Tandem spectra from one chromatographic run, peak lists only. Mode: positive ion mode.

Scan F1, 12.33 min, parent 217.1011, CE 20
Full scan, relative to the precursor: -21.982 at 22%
> 44.050 : 100%
> 141.067 : 46%
> 217.105 : 40%
> 70.957 : 20%
> 46.953 : 10%
> 67.981 : 10%
> 75.902 : 10%
> 175.944 : 10%

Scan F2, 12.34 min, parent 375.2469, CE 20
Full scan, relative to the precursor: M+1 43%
> 375.245 : 100%
> 68.022 : 12%
> 301.233 : 12%
> 243.048 : 11%
> 136.087 : 11%
> 181.057 : 9%
> 334.184 : 6%
> 257.082 : 5%
> 298.138 : 5%
> 175.785 : 2%

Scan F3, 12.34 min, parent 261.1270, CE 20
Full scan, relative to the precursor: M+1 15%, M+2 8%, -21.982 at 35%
> 243.133 : 100%
> 159.081 : 68%
> 57.068 : 57%
> 58.902 : 30%
> 77.029 : 19%
> 210.216 : 19%

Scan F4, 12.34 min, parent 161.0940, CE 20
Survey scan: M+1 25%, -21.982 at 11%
> 129.062 : 100%
> 146.071 : 96%
> 132.968 : 88%
> 161.096 : 74%
> 87.887 : 18%
> 89.910 : 18%
> 106.024 : 18%

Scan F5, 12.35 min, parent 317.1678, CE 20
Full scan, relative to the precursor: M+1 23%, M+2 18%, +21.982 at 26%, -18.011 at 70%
> 67.054 : 100%
> 259.059 : 100%
> 120.085 : 96%
> 269.219 : 83%
> 262.138 : 75%
> 61.040 : 66%
> 122.948 : 17%
> 137.123 : 17%
> 145.936 : 17%
> 208.814 : 17%

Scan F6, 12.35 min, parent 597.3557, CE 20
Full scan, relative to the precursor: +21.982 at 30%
> 305.182 : 100%
> 180.099 : 97%
> 181.103 : 43%
> 306.183 : 38%
> 126.089 : 18%
> 61.039 : 17%
> 167.087 : 16%
> 180.128 : 14%
> 304.164 : 14%
> 516.163 : 13%

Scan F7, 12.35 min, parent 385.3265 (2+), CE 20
> 133.102 : 100%
> 95.083 : 86%
> 184.072 : 80%
> 124.997 : 76%
> 367.235 : 76%
> 96.076 : 73%
> 43.056 : 68%
> 200.464 : 67%
> 387.191 : 67%
> 263.127 : 65%

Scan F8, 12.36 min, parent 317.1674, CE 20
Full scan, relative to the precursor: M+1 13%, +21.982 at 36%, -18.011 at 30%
> 74.093 : 100%
> 131.084 : 100%
> 300.264 : 92%
> 81.069 : 88%
> 201.065 : 84%
> 234.119 : 71%
> 289.160 : 63%
> 237.040 : 61%
> 58.923 : 18%
> 64.970 : 18%

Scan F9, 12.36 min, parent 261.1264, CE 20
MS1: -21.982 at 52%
> 217.015 : 100%
> 160.108 : 94%
> 227.038 : 62%
> 233.098 : 62%
> 205.964 : 56%
> 52.898 : 17%
> 70.076 : 17%
> 72.071 : 17%
> 89.040 : 17%
> 93.912 : 17%

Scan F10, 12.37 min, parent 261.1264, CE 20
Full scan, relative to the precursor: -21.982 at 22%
> 261.128 : 100%
> 43.017 : 57%
> 67.053 : 49%
> 183.036 : 41%
> 217.117 : 41%
> 71.935 : 11%
> 125.104 : 11%
> 142.820 : 11%
> 159.018 : 11%

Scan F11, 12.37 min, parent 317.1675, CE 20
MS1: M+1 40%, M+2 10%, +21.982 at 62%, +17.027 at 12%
> 139.053 : 100%
> 67.054 : 95%
> 298.714 : 77%
> 179.138 : 75%
> 94.031 : 70%
> 214.892 : 55%
> 299.166 : 55%
> 301.098 : 38%
> 256.266 : 23%
> 84.043 : 21%

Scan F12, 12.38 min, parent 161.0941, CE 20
> 53.037 : 100%
> 161.093 : 86%
> 121.062 : 53%
> 54.042 : 35%
> 43.162 : 9%
> 47.994 : 9%
> 49.209 : 9%
> 49.775 : 9%
> 53.582 : 9%
> 63.049 : 9%

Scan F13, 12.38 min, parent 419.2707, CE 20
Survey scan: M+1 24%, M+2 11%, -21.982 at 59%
> 419.271 : 100%
> 57.069 : 25%
> 169.015 : 25%
> 74.027 : 24%
> 247.151 : 24%
> 184.066 : 20%
> 243.166 : 19%
> 161.130 : 19%
> 236.907 : 18%
> 181.049 : 17%

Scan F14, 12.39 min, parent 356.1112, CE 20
> 276.156 : 100%
> 264.266 : 60%
> 138.088 : 42%
> 55.054 : 38%
> 45.033 : 36%
> 57.071 : 34%
> 112.075 : 33%
> 93.069 : 31%
> 82.064 : 22%
> 173.130 : 22%

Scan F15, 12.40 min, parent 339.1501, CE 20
> 57.069 : 100%
> 62.980 : 65%
> 243.060 : 57%
> 45.032 : 54%
> 278.156 : 42%
> 115.084 : 35%
> 212.198 : 30%
> 173.058 : 29%
> 157.889 : 27%
> 339.153 : 24%

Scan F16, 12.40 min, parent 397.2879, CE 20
> 45.033 : 100%
> 43.054 : 60%
> 55.053 : 55%
> 184.072 : 46%
> 124.998 : 39%
> 41.039 : 35%
> 271.149 : 32%
> 82.976 : 31%
> 57.069 : 24%
> 84.078 : 24%

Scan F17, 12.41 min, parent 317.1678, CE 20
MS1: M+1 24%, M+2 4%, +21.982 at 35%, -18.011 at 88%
> 139.112 : 100%
> 236.086 : 80%
> 299.158 : 73%
> 238.212 : 68%
> 246.110 : 64%
> 64.918 : 20%
> 74.065 : 20%
> 206.224 : 20%
> 214.029 : 20%
> 275.948 : 20%

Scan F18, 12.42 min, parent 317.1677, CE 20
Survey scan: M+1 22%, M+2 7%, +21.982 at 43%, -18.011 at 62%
> 194.106 : 100%
> 317.168 : 97%
> 256.265 : 87%
> 198.937 : 84%
> 200.124 : 81%
> 175.149 : 66%
> 75.952 : 28%
> 118.114 : 28%
> 124.939 : 28%
> 130.836 : 28%

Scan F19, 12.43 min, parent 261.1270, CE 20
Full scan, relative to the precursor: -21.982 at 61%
> 186.088 : 100%
> 185.981 : 73%
> 65.037 : 65%
> 205.014 : 63%
> 131.043 : 62%
> 55.018 : 57%
> 160.990 : 46%
> 159.967 : 44%
> 247.117 : 37%
> 261.129 : 37%

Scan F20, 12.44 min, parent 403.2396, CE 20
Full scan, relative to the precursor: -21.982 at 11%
> 403.237 : 100%
> 283.259 : 47%
> 179.183 : 29%
> 95.070 : 24%
> 179.047 : 24%
> 79.054 : 23%
> 303.213 : 22%
> 388.163 : 21%
> 184.072 : 21%
> 55.055 : 20%

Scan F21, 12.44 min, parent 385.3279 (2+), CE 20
> 55.054 : 100%
> 105.070 : 79%
> 308.162 : 77%
> 317.197 : 58%
> 304.194 : 55%
> 83.082 : 53%
> 327.161 : 48%
> 328.112 : 48%
> 136.071 : 47%
> 387.154 : 47%

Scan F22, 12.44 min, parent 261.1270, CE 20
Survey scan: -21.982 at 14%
> 115.053 : 100%
> 128.140 : 80%
> 51.940 : 75%
> 56.029 : 16%
> 86.093 : 16%

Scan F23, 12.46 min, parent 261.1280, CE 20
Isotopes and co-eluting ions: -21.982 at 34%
> 261.129 : 100%
> 55.017 : 64%
> 120.993 : 61%
> 121.064 : 57%
> 154.979 : 52%
> 163.977 : 44%
> 178.997 : 39%
> 188.099 : 38%
> 59.068 : 10%
> 66.069 : 10%

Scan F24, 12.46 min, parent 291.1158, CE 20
> 69.070 : 100%
> 184.203 : 58%
> 67.054 : 47%
> 131.082 : 42%
> 40.027 : 15%
> 41.253 : 15%
> 41.364 : 15%
> 42.701 : 15%
> 53.316 : 15%
> 55.455 : 15%

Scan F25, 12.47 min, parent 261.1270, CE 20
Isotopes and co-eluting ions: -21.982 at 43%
> 261.128 : 100%
> 134.010 : 54%
> 168.084 : 44%
> 246.110 : 43%
> 44.049 : 35%
> 206.003 : 35%
> 152.021 : 25%
> 135.844 : 20%
> 98.917 : 8%
> 183.197 : 8%

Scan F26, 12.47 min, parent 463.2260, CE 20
> 205.119 : 100%
> 287.195 : 71%
> 191.104 : 69%
> 165.085 : 39%
> 217.115 : 34%
> 147.043 : 31%
> 71.012 : 28%
> 132.050 : 27%
> 43.054 : 27%
> 123.007 : 27%

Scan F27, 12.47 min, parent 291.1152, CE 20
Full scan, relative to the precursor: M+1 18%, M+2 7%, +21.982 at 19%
> 212.068 : 100%
> 189.124 : 57%
> 257.148 : 55%
> 245.206 : 37%
> 155.992 : 18%
> 202.772 : 18%
> 224.130 : 18%
> 243.273 : 18%
> 250.084 : 18%
> 285.773 : 18%

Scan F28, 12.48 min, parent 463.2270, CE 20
> 191.104 : 100%
> 287.200 : 71%
> 192.111 : 63%
> 205.118 : 59%
> 289.202 : 55%
> 198.097 : 49%
> 43.054 : 45%
> 347.259 : 42%
> 227.136 : 40%
> 133.100 : 39%

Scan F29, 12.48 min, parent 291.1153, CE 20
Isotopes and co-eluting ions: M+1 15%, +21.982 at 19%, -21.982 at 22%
> 58.050 : 100%
> 57.069 : 84%
> 245.224 : 79%
> 211.069 : 69%
> 277.091 : 69%
> 233.108 : 47%
> 40.959 : 26%
> 70.021 : 16%
> 103.141 : 16%
> 177.989 : 16%

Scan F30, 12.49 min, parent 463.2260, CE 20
> 287.197 : 100%
> 95.013 : 72%
> 163.070 : 62%
> 205.119 : 49%
> 152.019 : 35%
> 115.052 : 34%
> 131.032 : 34%
> 136.046 : 31%
> 218.121 : 31%
> 191.105 : 30%

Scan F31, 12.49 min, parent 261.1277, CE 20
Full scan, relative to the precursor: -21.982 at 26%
> 261.128 : 100%
> 118.996 : 60%
> 246.110 : 42%
> 141.957 : 41%
> 187.096 : 34%
> 206.082 : 29%
> 130.062 : 27%
> 50.917 : 9%
> 157.184 : 9%
> 225.808 : 9%

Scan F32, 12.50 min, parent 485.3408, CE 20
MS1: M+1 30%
> 145.098 : 100%
> 339.298 : 53%
> 171.991 : 51%
> 209.109 : 51%
> 151.148 : 42%
> 228.131 : 39%
> 315.199 : 39%
> 359.200 : 39%
> 425.838 : 37%
> 291.237 : 36%

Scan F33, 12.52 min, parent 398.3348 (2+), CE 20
> 45.033 : 100%
> 71.085 : 59%
> 271.152 : 57%
> 184.069 : 52%
> 57.070 : 31%
> 148.531 : 27%
> 264.266 : 27%
> 276.263 : 26%
> 262.254 : 24%
> 41.038 : 22%

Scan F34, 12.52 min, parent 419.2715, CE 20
> 419.270 : 100%
> 55.053 : 21%
> 106.986 : 19%
> 245.151 : 19%
> 205.191 : 17%
> 220.052 : 15%
> 245.182 : 15%
> 56.952 : 13%
> 109.064 : 13%
> 342.095 : 12%

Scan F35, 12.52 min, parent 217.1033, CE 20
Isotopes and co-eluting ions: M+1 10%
> 114.982 : 100%
> 153.038 : 95%
> 53.002 : 22%
> 92.875 : 22%
> 113.024 : 22%
> 151.899 : 22%
> 190.016 : 22%

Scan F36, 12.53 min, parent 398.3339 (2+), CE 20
> 43.054 : 100%
> 45.033 : 84%
> 57.069 : 55%
> 46.038 : 35%
> 184.073 : 33%
> 71.084 : 30%
> 264.256 : 30%
> 94.072 : 26%
> 262.251 : 26%
> 89.057 : 26%

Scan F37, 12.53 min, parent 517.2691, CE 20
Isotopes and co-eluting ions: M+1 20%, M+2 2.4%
> 517.275 : 100%
> 500.766 : 64%
> 118.084 : 56%
> 199.018 : 55%
> 341.234 : 46%
> 468.845 : 39%
> 247.095 : 38%
> 342.239 : 37%
> 309.275 : 36%
> 360.254 : 36%

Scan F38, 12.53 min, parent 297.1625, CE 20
> 297.160 : 100%
> 225.143 : 81%
> 227.149 : 75%
> 233.225 : 68%
> 69.033 : 59%
> 135.126 : 59%
> 57.934 : 58%
> 135.079 : 47%
> 133.060 : 44%
> 42.921 : 15%

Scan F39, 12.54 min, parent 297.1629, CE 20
> 297.163 : 100%
> 133.984 : 26%
> 225.145 : 26%
> 61.037 : 24%
> 173.091 : 21%
> 179.139 : 16%
> 281.047 : 15%
> 173.133 : 13%
> 191.018 : 13%
> 43.054 : 10%

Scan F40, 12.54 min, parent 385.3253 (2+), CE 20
> 124.999 : 100%
> 44.057 : 86%
> 308.160 : 83%
> 363.103 : 78%
> 162.945 : 77%
> 288.204 : 72%
> 55.055 : 64%
> 60.044 : 62%
> 147.112 : 62%
> 264.265 : 61%

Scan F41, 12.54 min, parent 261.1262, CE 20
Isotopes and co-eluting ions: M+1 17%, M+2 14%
> 230.017 : 100%
> 155.003 : 87%
> 147.077 : 83%
> 261.125 : 77%
> 190.029 : 69%
> 136.027 : 46%
> 78.044 : 17%
> 82.061 : 17%
> 157.184 : 17%
> 160.018 : 17%

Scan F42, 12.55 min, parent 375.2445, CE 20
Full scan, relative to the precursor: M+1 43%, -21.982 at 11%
> 375.246 : 100%
> 132.957 : 7%
> 253.138 : 7%
> 45.035 : 6%
> 191.142 : 6%
> 245.046 : 5%
> 261.213 : 5%
> 54.941 : 2%
> 78.917 : 2%
> 156.916 : 2%

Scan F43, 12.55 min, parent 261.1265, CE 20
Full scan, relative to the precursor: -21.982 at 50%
> 261.128 : 100%
> 152.021 : 39%
> 141.933 : 34%
> 232.086 : 21%
> 56.067 : 9%
> 145.856 : 9%
> 146.818 : 9%
> 148.113 : 9%
> 259.038 : 9%

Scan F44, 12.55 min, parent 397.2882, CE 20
> 45.033 : 100%
> 264.262 : 52%
> 262.247 : 42%
> 121.064 : 38%
> 57.069 : 37%
> 165.089 : 33%
> 184.072 : 30%
> 92.057 : 30%
> 123.117 : 24%
> 43.053 : 23%

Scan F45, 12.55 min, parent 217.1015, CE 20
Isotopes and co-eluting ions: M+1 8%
> 158.973 : 100%
> 41.038 : 91%
> 146.069 : 77%
> 176.911 : 77%
> 74.936 : 72%
> 102.946 : 66%
> 132.076 : 53%

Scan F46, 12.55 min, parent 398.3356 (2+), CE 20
> 61.040 : 100%
> 264.266 : 68%
> 45.040 : 41%
> 184.071 : 40%
> 86.095 : 39%
> 45.032 : 38%
> 262.244 : 38%
> 121.063 : 32%
> 430.306 : 32%
> 147.077 : 30%

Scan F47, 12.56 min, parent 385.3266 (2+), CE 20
> 165.086 : 100%
> 149.020 : 86%
> 105.066 : 75%
> 184.067 : 69%
> 149.057 : 67%
> 327.185 : 62%
> 376.263 : 60%
> 299.078 : 24%
> 700.852 : 14%
> 42.857 : 12%

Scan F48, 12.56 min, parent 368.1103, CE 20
> 288.154 : 100%
> 61.039 : 48%
> 45.034 : 19%
> 71.085 : 19%
> 133.062 : 19%
> 114.043 : 18%
> 338.256 : 18%
> 145.098 : 13%
> 324.153 : 13%
> 265.268 : 11%

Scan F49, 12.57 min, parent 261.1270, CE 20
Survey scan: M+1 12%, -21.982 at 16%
> 261.126 : 100%
> 90.946 : 39%
> 118.941 : 35%
> 205.034 : 29%
> 47.037 : 7%
> 53.072 : 7%
> 67.932 : 7%
> 96.941 : 7%
> 114.032 : 7%
> 164.906 : 7%

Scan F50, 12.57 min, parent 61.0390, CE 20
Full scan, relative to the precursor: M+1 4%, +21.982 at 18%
> 42.507 : 100%
> 47.729 : 100%
> 50.075 : 100%
> 53.967 : 100%
> 56.395 : 100%
> 57.826 : 100%

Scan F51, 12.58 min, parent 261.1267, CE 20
> 261.126 : 100%
> 218.932 : 30%
> 41.039 : 28%
> 45.033 : 21%
> 202.168 : 21%
> 79.054 : 17%
> 159.944 : 17%
> 85.946 : 15%
> 45.134 : 5%
> 45.574 : 5%

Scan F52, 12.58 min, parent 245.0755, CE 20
> 42.041 : 100%
> 72.080 : 92%
> 107.083 : 87%
> 43.052 : 83%
> 58.073 : 81%
> 57.071 : 62%
> 40.176 : 17%
> 40.679 : 17%
> 41.970 : 17%
> 47.011 : 17%

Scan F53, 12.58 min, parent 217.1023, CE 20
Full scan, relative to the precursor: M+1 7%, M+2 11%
> 133.015 : 100%
> 51.938 : 72%
> 128.061 : 32%
> 60.987 : 12%
> 104.909 : 12%
> 125.146 : 12%

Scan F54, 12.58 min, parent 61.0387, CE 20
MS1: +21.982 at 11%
> 40.352 : 100%
> 44.473 : 100%
> 56.745 : 100%

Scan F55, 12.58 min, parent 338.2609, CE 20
> 338.262 : 100%
> 171.136 : 19%
> 297.085 : 18%
> 128.103 : 17%
> 326.023 : 16%
> 270.950 : 13%
> 260.125 : 13%
> 198.064 : 8%
> 47.216 : 3%
> 49.173 : 3%

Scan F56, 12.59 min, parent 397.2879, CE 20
> 45.033 : 100%
> 184.071 : 86%
> 262.249 : 62%
> 271.146 : 61%
> 81.069 : 48%
> 209.112 : 47%
> 86.093 : 40%
> 121.062 : 40%
> 265.267 : 39%
> 264.266 : 34%

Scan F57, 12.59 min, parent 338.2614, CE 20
> 338.263 : 100%
> 89.059 : 14%
> 55.054 : 13%
> 109.097 : 12%
> 45.032 : 11%
> 69.068 : 10%
> 247.234 : 9%
> 259.114 : 9%
> 159.060 : 9%
> 141.150 : 9%

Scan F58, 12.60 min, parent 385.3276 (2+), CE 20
> 184.070 : 100%
> 125.002 : 68%
> 331.130 : 61%
> 195.988 : 52%
> 368.344 : 51%
> 279.016 : 49%
> 265.267 : 47%
> 608.371 : 47%
> 139.055 : 45%
> 341.124 : 45%

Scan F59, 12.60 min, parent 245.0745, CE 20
> 71.086 : 100%
> 43.053 : 69%
> 41.039 : 66%
> 135.044 : 61%
> 45.144 : 13%
> 62.054 : 13%
> 71.048 : 13%
> 79.426 : 13%
> 154.734 : 13%
> 172.339 : 13%

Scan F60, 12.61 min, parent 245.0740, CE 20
> 43.053 : 100%
> 67.053 : 95%
> 80.947 : 56%
> 149.059 : 56%
> 211.001 : 54%
> 133.973 : 53%
> 133.060 : 42%
> 228.239 : 35%
> 228.227 : 33%
> 228.215 : 32%

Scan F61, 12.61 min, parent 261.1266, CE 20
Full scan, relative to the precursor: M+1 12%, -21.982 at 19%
> 58.073 : 100%
> 261.124 : 96%
> 55.017 : 75%
> 112.015 : 62%
> 107.045 : 61%
> 247.039 : 52%
> 154.002 : 48%
> 217.081 : 21%
> 88.863 : 13%
> 221.128 : 13%

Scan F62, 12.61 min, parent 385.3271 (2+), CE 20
> 184.073 : 100%
> 129.067 : 80%
> 86.094 : 76%
> 319.087 : 65%
> 44.049 : 63%
> 368.293 : 61%
> 124.998 : 57%
> 45.032 : 56%
> 282.239 : 56%
> 175.034 : 54%

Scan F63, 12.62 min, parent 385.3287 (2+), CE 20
> 158.960 : 100%
> 87.098 : 95%
> 67.054 : 90%
> 71.076 : 90%
> 119.085 : 81%
> 40.960 : 78%
> 57.069 : 78%
> 262.250 : 71%
> 368.241 : 71%
> 369.184 : 47%

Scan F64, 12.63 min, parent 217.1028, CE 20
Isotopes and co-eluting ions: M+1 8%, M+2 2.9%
> 156.198 : 100%
> 170.031 : 84%
> 75.026 : 71%
> 200.123 : 69%
> 217.105 : 53%
> 41.032 : 20%
> 67.095 : 18%
> 69.045 : 18%
> 107.885 : 18%
> 150.016 : 18%

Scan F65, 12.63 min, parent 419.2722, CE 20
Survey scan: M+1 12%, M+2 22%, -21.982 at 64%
> 419.271 : 100%
> 124.986 : 48%
> 41.039 : 46%
> 245.135 : 42%
> 294.904 : 34%
> 373.740 : 32%
> 302.180 : 29%
> 170.994 : 28%
> 163.147 : 27%
> 190.027 : 23%

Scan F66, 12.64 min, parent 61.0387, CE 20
> 44.012 : 100%
> 42.495 : 15%
> 48.716 : 15%
> 51.638 : 15%

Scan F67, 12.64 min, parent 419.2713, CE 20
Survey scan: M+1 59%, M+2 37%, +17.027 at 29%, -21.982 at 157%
> 419.274 : 100%
> 85.106 : 29%
> 184.070 : 25%
> 243.170 : 22%
> 55.053 : 20%
> 155.008 : 17%
> 318.197 : 16%
> 343.799 : 15%
> 238.896 : 12%
> 217.028 : 5%

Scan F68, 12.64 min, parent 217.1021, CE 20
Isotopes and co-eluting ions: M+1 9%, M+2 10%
> 55.053 : 100%
> 60.048 : 90%
> 161.094 : 49%
> 217.101 : 48%
> 75.026 : 30%
> 71.083 : 24%
> 95.932 : 10%
> 127.918 : 10%

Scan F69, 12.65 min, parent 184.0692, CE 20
> 45.032 : 100%
> 84.922 : 17%
> 166.965 : 17%
> 169.191 : 17%

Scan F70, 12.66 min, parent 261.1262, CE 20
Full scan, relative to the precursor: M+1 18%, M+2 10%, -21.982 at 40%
> 261.128 : 100%
> 75.045 : 29%
> 254.899 : 22%
> 105.069 : 17%
> 245.206 : 16%
> 42.987 : 5%
> 45.058 : 5%
> 99.048 : 5%

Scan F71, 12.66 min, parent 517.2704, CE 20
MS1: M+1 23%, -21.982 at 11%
> 517.273 : 100%
> 311.137 : 87%
> 121.097 : 65%
> 199.018 : 60%
> 341.241 : 47%
> 266.960 : 44%
> 481.258 : 39%
> 477.258 : 38%
> 188.081 : 34%
> 309.845 : 31%

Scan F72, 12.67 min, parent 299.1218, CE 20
> 45.032 : 100%
> 67.053 : 95%
> 299.124 : 83%
> 109.102 : 78%
> 81.070 : 64%
> 161.068 : 56%
> 283.241 : 49%
> 59.420 : 27%
> 43.859 : 15%
> 55.992 : 15%

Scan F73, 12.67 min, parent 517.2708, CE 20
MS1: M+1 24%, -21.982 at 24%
> 341.240 : 100%
> 365.168 : 24%
> 109.099 : 22%
> 517.268 : 21%
> 191.038 : 20%
> 341.274 : 17%
> 283.238 : 16%
> 403.138 : 15%
> 206.992 : 14%
> 473.217 : 11%

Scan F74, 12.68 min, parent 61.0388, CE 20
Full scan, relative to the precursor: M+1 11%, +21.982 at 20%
> 40.335 : 100%
> 43.551 : 100%
> 50.280 : 100%
> 50.550 : 100%

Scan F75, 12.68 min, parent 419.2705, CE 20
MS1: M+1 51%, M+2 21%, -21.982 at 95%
> 419.270 : 100%
> 55.054 : 27%
> 360.161 : 21%
> 90.976 : 20%
> 212.032 : 19%
> 284.262 : 18%
> 81.069 : 18%
> 267.266 : 17%
> 219.114 : 17%
> 140.993 : 16%

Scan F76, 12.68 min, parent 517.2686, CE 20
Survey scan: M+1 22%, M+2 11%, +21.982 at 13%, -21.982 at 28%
> 341.241 : 100%
> 517.272 : 64%
> 201.159 : 39%
> 342.239 : 30%
> 99.134 : 29%
> 328.203 : 25%
> 136.045 : 23%
> 363.282 : 22%
> 498.219 : 22%
> 439.889 : 15%

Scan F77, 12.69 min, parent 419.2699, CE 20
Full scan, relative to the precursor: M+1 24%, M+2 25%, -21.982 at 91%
> 419.269 : 100%
> 81.072 : 46%
> 43.018 : 45%
> 245.145 : 37%
> 258.184 : 33%
> 191.035 : 32%
> 95.084 : 28%
> 289.264 : 28%
> 108.043 : 27%
> 217.031 : 26%

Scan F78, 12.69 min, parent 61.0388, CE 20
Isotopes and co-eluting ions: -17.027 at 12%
> 48.918 : 100%
> 50.015 : 100%
> 50.416 : 100%

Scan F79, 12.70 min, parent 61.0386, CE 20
> 54.596 : 100%

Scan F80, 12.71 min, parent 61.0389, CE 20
> 53.635 : 100%
> 57.239 : 100%

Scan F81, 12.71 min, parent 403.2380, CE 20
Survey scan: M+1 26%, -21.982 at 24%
> 403.243 : 100%
> 177.053 : 38%
> 284.262 : 34%
> 313.102 : 32%
> 64.903 : 10%
> 150.822 : 10%
> 157.168 : 10%
> 171.807 : 10%
> 184.083 : 10%
> 185.207 : 10%

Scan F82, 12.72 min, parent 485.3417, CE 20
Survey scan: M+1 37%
> 45.032 : 100%
> 292.227 : 99%
> 426.347 : 55%
> 425.154 : 52%
> 147.078 : 48%
> 405.081 : 45%
> 53.038 : 40%
> 126.966 : 36%
> 244.044 : 36%
> 121.067 : 32%

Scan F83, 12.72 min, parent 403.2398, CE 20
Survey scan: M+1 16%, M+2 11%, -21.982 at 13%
> 403.242 : 100%
> 60.056 : 43%
> 57.069 : 42%
> 124.997 : 34%
> 183.991 : 28%
> 264.109 : 25%
> 98.973 : 19%
> 138.922 : 17%
> 50.048 : 8%
> 91.102 : 8%

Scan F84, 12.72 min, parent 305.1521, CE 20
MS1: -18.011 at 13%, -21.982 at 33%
> 305.155 : 100%
> 151.073 : 36%
> 219.011 : 20%
> 161.130 : 18%
> 191.107 : 12%
> 120.875 : 5%
> 244.999 : 5%
> 279.116 : 5%
> 303.227 : 5%

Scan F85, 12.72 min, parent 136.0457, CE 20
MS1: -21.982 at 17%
> 109.664 : 100%
> 59.115 : 90%
> 63.420 : 90%
> 95.194 : 90%
> 100.568 : 90%
> 104.348 : 90%
> 131.756 : 90%

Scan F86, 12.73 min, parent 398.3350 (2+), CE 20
> 45.033 : 100%
> 184.069 : 67%
> 57.069 : 65%
> 262.247 : 55%
> 43.053 : 45%
> 73.027 : 36%
> 185.072 : 35%
> 166.057 : 31%
> 81.069 : 31%
> 44.057 : 28%

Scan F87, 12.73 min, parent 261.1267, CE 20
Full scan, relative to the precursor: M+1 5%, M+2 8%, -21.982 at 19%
> 130.998 : 100%
> 154.975 : 73%
> 261.129 : 56%
> 117.841 : 15%
> 131.848 : 15%
> 143.893 : 15%
> 153.050 : 15%
> 177.871 : 15%
> 210.083 : 15%
> 220.007 : 15%

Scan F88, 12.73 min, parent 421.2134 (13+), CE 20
> 247.162 : 100%
> 246.155 : 91%
> 149.132 : 89%
> 374.339 : 83%
> 379.198 : 83%
> 421.216 : 77%
> 533.450 : 70%
> 180.139 : 66%
> 206.936 : 66%
> 283.053 : 66%

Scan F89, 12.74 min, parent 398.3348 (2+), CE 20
> 184.071 : 100%
> 71.084 : 86%
> 45.033 : 86%
> 57.070 : 69%
> 271.151 : 66%
> 71.071 : 48%
> 165.089 : 45%
> 58.074 : 44%
> 60.081 : 43%
> 125.094 : 38%

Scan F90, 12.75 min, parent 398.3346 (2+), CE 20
> 184.071 : 100%
> 45.033 : 87%
> 41.038 : 45%
> 43.054 : 43%
> 264.267 : 41%
> 262.248 : 31%
> 58.065 : 25%
> 209.116 : 23%
> 73.039 : 19%
> 149.130 : 19%

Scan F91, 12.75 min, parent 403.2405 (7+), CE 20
> 184.069 : 100%
> 478.344 : 76%
> 321.104 : 72%
> 223.237 : 53%
> 250.248 : 53%
> 263.168 : 50%
> 283.277 : 42%
> 386.227 : 42%
> 150.108 : 29%
> 478.364 : 26%

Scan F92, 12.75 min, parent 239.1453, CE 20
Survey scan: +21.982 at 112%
> 45.034 : 100%
> 67.054 : 96%
> 65.498 : 19%
> 66.593 : 19%
> 102.826 : 19%
> 207.522 : 19%
> 226.569 : 19%
> 227.702 : 19%
> 228.290 : 19%

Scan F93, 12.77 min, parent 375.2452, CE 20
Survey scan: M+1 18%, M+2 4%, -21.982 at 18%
> 375.246 : 100%
> 157.061 : 9%
> 224.027 : 8%
> 55.011 : 6%
> 296.246 : 3%
> 40.944 : 2%
> 48.918 : 2%
> 52.041 : 2%
> 61.984 : 2%
> 94.075 : 2%

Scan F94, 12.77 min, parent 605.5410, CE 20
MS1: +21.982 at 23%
> 509.367 : 100%
> 605.543 : 95%
> 81.069 : 89%
> 567.861 : 86%
> 57.070 : 66%
> 226.071 : 61%
> 489.182 : 48%
> 329.014 : 36%
> 131.068 : 32%
> 63.022 : 16%

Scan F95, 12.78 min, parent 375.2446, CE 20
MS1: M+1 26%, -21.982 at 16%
> 375.244 : 100%
> 91.051 : 13%
> 131.082 : 11%
> 158.080 : 10%
> 133.093 : 9%
> 282.191 : 6%
> 67.931 : 2%
> 73.935 : 2%
> 115.048 : 2%
> 123.158 : 2%

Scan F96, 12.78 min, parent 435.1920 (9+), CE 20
> 259.166 : 100%
> 57.070 : 95%
> 45.033 : 57%
> 181.010 : 44%
> 256.021 : 40%
> 245.223 : 39%
> 183.108 : 33%
> 214.998 : 28%
> 335.170 : 26%
> 435.194 : 26%

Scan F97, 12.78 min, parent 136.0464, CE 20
> 43.022 : 100%
> 45.954 : 14%
> 57.926 : 14%
> 77.079 : 14%

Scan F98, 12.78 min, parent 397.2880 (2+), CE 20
> 45.033 : 100%
> 43.054 : 45%
> 165.089 : 38%
> 60.083 : 30%
> 73.027 : 30%
> 262.249 : 28%
> 84.088 : 28%
> 41.038 : 27%
> 95.087 : 26%
> 121.064 : 26%

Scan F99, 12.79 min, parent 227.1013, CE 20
> 136.019 : 100%
> 128.215 : 45%
> 67.014 : 41%
> 99.711 : 41%
> 131.127 : 41%
> 145.049 : 41%
> 147.713 : 41%
> 163.252 : 41%
> 172.512 : 41%
> 174.893 : 41%

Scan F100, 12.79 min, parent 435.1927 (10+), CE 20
> 435.196 : 100%
> 68.058 : 94%
> 127.975 : 94%
> 134.972 : 81%
> 184.071 : 67%
> 111.114 : 66%
> 319.188 : 64%
> 260.165 : 60%
> 235.038 : 57%
> 263.233 : 53%

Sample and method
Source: Homo sapiens
MS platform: Bruker TIMS tof MS
Material: urine
Extract: untreated raw urine
Sample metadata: factor: Metabolite peak Area; sample source: Urine
Project: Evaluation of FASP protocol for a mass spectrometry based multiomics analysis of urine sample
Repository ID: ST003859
